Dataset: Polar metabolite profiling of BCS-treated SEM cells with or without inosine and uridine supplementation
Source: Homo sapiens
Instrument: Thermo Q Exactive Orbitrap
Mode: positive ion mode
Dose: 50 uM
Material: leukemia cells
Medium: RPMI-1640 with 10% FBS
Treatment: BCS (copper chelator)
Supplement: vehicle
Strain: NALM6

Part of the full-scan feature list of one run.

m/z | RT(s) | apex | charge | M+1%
237.169 | 333 | 7.5e4 | - | -
489.361 | 333 | 5.5e4 | - | -
84.044 | 334 | 8.2e5 | - | -
72.044 | 334 | 4.9e5 | - | -
548.010 | 334 | 4.2e5 | 1 | 26
320.078 | 334 | 3.1e5 | - | -
126.055 | 334 | 8.8e4 | - | -
190.071 | 334 | 7.4e4 | - | -
319.081 | 335 | 8.5e4 | - | -
130.086 | 336 | 4.0e5 | - | -
155.154 | 336 | 1.5e5 | - | -
225.196 | 336 | 7.2e4 | - | -
233.065 | 337 | 1.5e5 | - | -
120.070 | 337 | 1.5e5 | - | -
498.027 | 337 | 1.5e5 | - | -
102.082 | 337 | 1.4e5 | - | -
102.058 | 338 | 2.3e5 | - | -
257.185 | 338 | 1.7e5 | - | -
370.331 | 338 | 7.6e4 | - | -
368.315 | 340 | 1.4e5 | - | -
302.243 | 340 | 1.2e5 | - | -
196.060 | 340 | 8.6e4 | - | -
414.230 | 340 | 8.0e4 | - | -
269.211 | 340 | 7.9e4 | - | -
290.240 | 340 | 7.7e4 | - | -
432.280 | 340 | 6.2e4 | - | -
814.686 | 341 | 7.9e4 | - | -
230.066 | 341 | 7.7e4 | - | -
142.123 | 342 | 1.5e5 | - | -
302.067 | 342 | 8.4e4 | - | -
745.556 | 342 | 7.2e4 | - | -
153.091 | 342 | 6.8e4 | - | -
152.057 | 343 | 7.5e5 | - | -
276.071 | 343 | 7.5e5 | - | -
428.083 | 343 | 5.9e5 | - | -
104.071 | 343 | 4.9e5 | - | -
275.087 | 343 | 4.3e5 | - | -
210.061 | 343 | 4.3e5 | - | -
119.081 | 343 | 4.1e5 | - | -
193.054 | 343 | 3.8e5 | - | -
240.050 | 343 | 3.3e5 | - | -
146.045 | 343 | 2.9e5 | - | -
156.029 | 343 | 2.4e5 | - | -
258.060 | 343 | 2.2e5 | - | -
338.088 | 343 | 1.5e5 | - | -
215.066 | 343 | 1.4e5 | - | -
209.077 | 343 | 1.0e5 | - | -
175.043 | 343 | 8.9e4 | - | -
477.950 | 343 | 8.4e4 | - | -
163.112 | 343 | 8.3e4 | - | -
248.076 | 343 | 8.1e4 | - | -
815.695 | 343 | 6.7e4 | - | -
153.066 | 343 | 6.4e4 | - | -
161.136 | 344 | 3.5e5 | - | -
160.097 | 344 | 8.7e4 | - | -
192.047 | 344 | 8.3e4 | - | -
544.033 | 344 | 8.2e4 | - | -
459.988 | 344 | 7.4e4 | - | -
102.059 | 345 | 1.5e5 | - | -
410.073 | 346 | 5.0e5 | - | -
156.102 | 346 | 3.4e5 | - | -
262.128 | 346 | 1.6e5 | - | -
213.160 | 346 | 1.1e5 | - | -
614.482 | 346 | 1.1e5 | - | -
164.055 | 346 | 1.0e5 | - | -
249.108 | 346 | 9.7e4 | - | -
211.180 | 346 | 9.6e4 | - | -
520.072 | 346 | 7.1e4 | - | -
319.094 | 346 | 6.8e4 | - | -
182.190 | 348 | 3.7e5 | - | -
514.059 | 348 | 1.5e5 | - | -
142.086 | 348 | 9.8e4 | - | -
435.938 | 349 | 2.3e5 | - | -
418.949 | 349 | 1.6e5 | - | -
501.002 | 349 | 1.4e5 | - | -
118.090 | 349 | 9.6e4 | - | -
260.076 | 349 | 9.2e4 | - | -
146.154 | 349 | 8.5e4 | - | -
274.274 | 349 | 8.0e4 | - | -
753.559 | 349 | 7.5e4 | - | -
428.384 | 349 | 6.7e4 | - | -
120.070 | 349 | 6.5e4 | - | -
277.055 | 349 | 6.5e4 | - | -
134.118 | 350 | 3.6e5 | - | -
188.128 | 350 | 1.2e5 | - | -
546.030 | 350 | 1.1e5 | - | -
128.107 | 350 | 8.2e4 | - | -
155.045 | 350 | 8.0e4 | - | -
522.253 | 350 | 6.7e4 | - | -
123.097 | 351 | 2.2e5 | - | -
205.118 | 351 | 2.1e5 | - | -
421.959 | 351 | 1.5e5 | - | -
89.996 | 351 | 1.1e5 | - | -
116.036 | 352 | 4.4e5 | - | -
120.090 | 352 | 7.9e4 | - | -
241.154 | 353 | 8.1e5 | - | -
173.165 | 353 | 3.1e5 | - | -
117.102 | 353 | 7.3e4 | - | -
93.021 | 353 | 5.9e4 | - | -
240.109 | 355 | 7.2e5 | - | -
166.072 | 355 | 6.6e5 | - | -
132.138 | 355 | 2.8e5 | - | -
830.905 | 355 | 1.3e5 | - | -
691.995 | 355 | 1.1e5 | - | -
199.144 | 355 | 1.0e5 | - | -
203.175 | 355 | 9.3e4 | - | -
133.079 | 355 | 9.1e4 | - | -
123.080 | 355 | 8.1e4 | - | -
796.582 | 355 | 8.1e4 | - | -
489.361 | 355 | 7.7e4 | - | -
90.659 | 355 | 7.5e4 | - | -
817.932 | 356 | 3.6e5 | 1 | 38
90.547 | 356 | 2.0e5 | - | -
181.028 | 356 | 8.8e4 | - | -
370.279 | 356 | 6.5e4 | - | -
425.287 | 357 | 2.2e5 | - | -
242.222 | 357 | 1.9e5 | - | -
122.080 | 357 | 1.5e5 | - | -
149.060 | 357 | 8.6e4 | - | -
461.972 | 357 | 8.4e4 | - | -
286.248 | 357 | 7.8e4 | - | -
115.050 | 357 | 7.6e4 | - | -
158.092 | 357 | 7.2e4 | - | -
116.037 | 358 | 8.6e5 | - | -
242.125 | 358 | 4.1e5 | - | -
157.097 | 358 | 3.4e5 | - | -
544.015 | 358 | 2.8e5 | 1 | 39
119.085 | 358 | 1.4e5 | - | -
413.022 | 358 | 1.2e5 | - | -
396.199 | 358 | 1.1e5 | - | -
247.088 | 358 | 9.8e4 | - | -
658.509 | 358 | 8.6e4 | - | -
846.903 | 358 | 8.2e4 | - | -
89.997 | 358 | 8.2e4 | - | -
101.071 | 358 | 7.8e4 | - | -
128.143 | 359 | 3.5e5 | - | -
466.907 | 359 | 2.5e5 | - | -
343.259 | 359 | 1.1e5 | - | -
242.158 | 359 | 1.0e5 | - | -
331.209 | 359 | 9.9e4 | - | -
460.977 | 359 | 9.5e4 | - | -
420.955 | 360 | 8.4e5 | - | -
165.051 | 360 | 6.0e5 | - | -
118.123 | 360 | 5.9e5 | - | -
512.043 | 360 | 1.3e5 | - | -
206.077 | 360 | 1.1e5 | - | -
380.337 | 360 | 1.1e5 | - | -
496.939 | 360 | 9.9e4 | - | -
302.243 | 360 | 9.1e4 | - | -
121.081 | 361 | 5.6e5 | - | -
436.931 | 361 | 2.4e5 | - | -
124.024 | 361 | 1.1e5 | - | -
469.400 | 361 | 7.2e4 | - | -
459.974 | 363 | 3.5e5 | - | -
157.170 | 363 | 3.5e5 | - | -
410.073 | 363 | 3.1e5 | - | -
428.083 | 363 | 2.1e5 | - | -
162.076 | 363 | 1.2e5 | - | -
514.314 | 363 | 1.2e5 | - | -
152.071 | 363 | 8.7e4 | - | -
367.005 | 364 | 8.4e5 | - | -
75.076 | 364 | 8.4e5 | - | -
273.071 | 364 | 5.1e5 | - | -
116.077 | 364 | 4.6e5 | - | -
229.154 | 364 | 3.9e5 | - | -
778.515 | 364 | 2.5e5 | 1 | 54
364.124 | 364 | 2.5e5 | - | -
260.112 | 364 | 2.1e5 | - | -
348.994 | 364 | 1.9e5 | - | -
342.103 | 364 | 1.8e5 | - | -
227.066 | 364 | 1.3e5 | - | -
347.058 | 364 | 1.0e5 | - | -
118.075 | 365 | 8.3e5 | - | -
278.123 | 365 | 6.7e5 | - | -
191.102 | 365 | 5.1e5 | - | -
261.144 | 365 | 5.1e5 | - | -
157.061 | 365 | 4.9e5 | - | -
187.108 | 365 | 3.5e5 | - | -
176.038 | 365 | 3.4e5 | - | -
786.163 | 365 | 2.7e5 | - | -
433.108 | 365 | 2.4e5 | - | -
184.060 | 365 | 2.3e5 | - | -
116.085 | 365 | 2.2e5 | - | -
188.092 | 365 | 2.2e5 | - | -
146.027 | 365 | 2.0e5 | - | -
304.150 | 365 | 2.0e5 | - | -
229.082 | 365 | 1.9e5 | - | -
258.072 | 365 | 1.7e5 | - | -
277.103 | 365 | 1.6e5 | - | -
127.050 | 365 | 1.5e5 | - | -
188.055 | 365 | 1.3e5 | - | -
284.134 | 365 | 1.3e5 | - | -
154.050 | 365 | 1.3e5 | - | -
305.086 | 365 | 1.1e5 | - | -
424.363 | 365 | 1.0e5 | - | -
140.034 | 365 | 1.0e5 | - | -
117.068 | 366 | 6.2e5 | - | -
538.004 | 366 | 6.1e5 | - | -
219.097 | 366 | 4.1e5 | - | -
116.063 | 366 | 3.5e5 | - | -
